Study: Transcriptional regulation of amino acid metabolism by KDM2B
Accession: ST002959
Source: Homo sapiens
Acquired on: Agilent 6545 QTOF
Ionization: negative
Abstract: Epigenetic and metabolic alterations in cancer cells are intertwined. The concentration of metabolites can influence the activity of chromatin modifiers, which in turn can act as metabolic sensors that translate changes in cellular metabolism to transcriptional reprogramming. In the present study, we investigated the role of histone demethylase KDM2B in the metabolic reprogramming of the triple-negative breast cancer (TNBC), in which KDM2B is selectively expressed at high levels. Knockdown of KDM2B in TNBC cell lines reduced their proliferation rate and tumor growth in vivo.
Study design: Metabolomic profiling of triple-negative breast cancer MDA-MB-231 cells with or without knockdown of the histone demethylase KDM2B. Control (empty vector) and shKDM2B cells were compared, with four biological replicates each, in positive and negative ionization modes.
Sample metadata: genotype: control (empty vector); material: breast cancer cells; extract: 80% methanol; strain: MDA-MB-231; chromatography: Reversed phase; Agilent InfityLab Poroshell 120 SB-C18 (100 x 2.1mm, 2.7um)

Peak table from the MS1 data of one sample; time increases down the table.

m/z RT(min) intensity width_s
158.011 18.78 9.2e5 40
159.007 18.79 1.3e6 40
236.041 18.79 4.4e5 37
130.016 18.79 4.2e5 44
140.993 18.79 4.0e5 51
263.034 18.80 2.8e6 49
307.041 18.82 7.2e5 50
179.014 18.83 4.1e5 37
261.042 18.84 2.5e6 50
217.034 18.84 2.3e6 47
306.045 18.84 1.2e6 50
305.049 18.84 9.1e5 51
260.046 18.84 8.1e5 50
216.038 18.84 5.7e5 46
96.959 19.80 2.7e6 62
146.937 20.41 6.5e5 29
190.928 20.42 1.2e6 30
